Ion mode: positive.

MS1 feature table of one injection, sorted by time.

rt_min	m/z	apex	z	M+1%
0.06	155.004	2.4e1	-	-
0.08	159.973	8.5e0	-	-
0.08	142.973	1.6e1	-	-
0.09	107.071	6.1e0	-	-
0.10	145.939	2.0e1	-	-
0.11	114.973	8.1e0	-	-
0.12	195.918	8.1e0	-	-
0.12	145.969	7.0e0	-	-
0.13	139.987	1.3e1	-	-
0.14	128.954	3.1e1	-	-
0.14	102.098	1.5e1	-	-
0.16	185.995	1.5e1	-	-
0.16	258.901	8.1e0	-	-
0.16	112.962	6.7e0	-	-
0.17	160.990	6.1e0	-	-
0.17	102.958	4.1e0	-	-
0.19	135.948	1.3e1	-	-
0.20	135.953	9.5e0	-	-
0.25	174.037	6.1e0	-	-
0.25	111.981	5.9e0	-	-
0.25	121.127	5.1e0	-	-
0.26	115.962	7.6e0	-	-
0.26	140.962	5.1e0	-	-
0.29	140.999	8.0e0	-	-
0.29	262.867	6.1e0	-	-
0.31	130.972	2.2e1	-	-
0.31	258.898	6.1e0	-	-
0.32	100.513	5.1e0	-	-
0.33	143.968	2.0e1	-	-
0.33	186.974	1.9e1	-	-
0.33	220.045	6.1e0	-	-
0.34	135.949	9.1e0	-	-
0.35	107.073	8.1e0	-	-
0.36	139.019	6.1e0	-	-
0.36	263.869	5.1e0	-	-
0.37	112.969	6.1e0	-	-
0.38	130.978	1.8e1	-	-
0.39	128.958	2.0e1	-	-
0.39	195.936	6.1e0	-	-
0.40	155.008	3.3e1	-	-
0.40	135.953	1.8e1	-	-
0.40	184.992	4.1e0	-	-
0.41	158.968	4.3e1	-	-
0.43	139.968	1.6e1	-	-
0.43	153.959	6.1e0	-	-
0.44	128.953	2.1e1	-	-
0.44	112.965	7.1e0	-	-
0.44	223.083	5.1e0	-	-
0.46	117.941	2.1e1	-	-
0.46	201.011	1.3e1	-	-
0.47	143.966	2.2e1	-	-
0.47	142.970	1.7e1	-	-
0.48	107.947	4.7e0	-	-
0.49	139.033	6.1e0	-	-
0.51	102.095	2.3e1	-	-
0.51	179.075	7.1e0	-	-
0.52	144.963	5.5e0	-	-
0.52	135.951	1.5e1	-	-
0.55	128.959	2.1e1	-	-
0.56	155.008	3.3e1	-	-
0.56	118.950	1.4e1	-	-
0.56	114.974	7.0e0	-	-
0.57	145.936	1.6e1	-	-
0.57	130.974	2.2e1	-	-
0.57	139.968	1.6e1	-	-
0.59	141.001	5.1e0	-	-
0.62	128.961	1.6e1	-	-
0.63	201.021	1.5e1	-	-
0.63	158.018	8.1e0	-	-
0.69	424.887	1.1e1	-	-
0.70	475.784	2.4e1	-	-
0.70	728.848	1.3e1	-	-
0.70	159.993	1.3e1	-	-
0.70	226.913	1.3e1	-	-
0.70	105.967	1.2e1	-	-
0.70	354.942	9.1e0	-	-
0.71	557.872	3.7e1	-	-
0.71	171.074	3.0e1	-	-
0.71	472.846	2.8e1	-	-
0.71	446.843	2.4e1	-	-
0.71	110.270	2.0e1	-	-
0.71	156.022	1.5e1	-	-
0.71	186.967	1.0e1	-	-
0.72	100.028	4.2e1	-	-
0.72	703.798	3.3e1	-	-
0.72	327.905	3.2e1	-	-
0.72	445.838	3.0e1	-	-
0.72	152.042	2.5e1	-	-
0.72	387.883	1.3e1	-	-
0.73	105.010	3.7e1	-	-
0.73	149.962	2.6e1	-	-
0.73	133.006	2.5e1	-	-
0.73	116.989	1.5e1	-	-
0.74	113.972	1.8e1	-	-
0.79	992.567	3.4e1	-	-
0.86	130.978	1.0e1	-	-
0.87	127.043	4.3e1	-	-
0.87	118.093	3.5e1	-	-
0.88	114.977	7.2e0	-	-
0.89	159.057	2.3e1	-	-
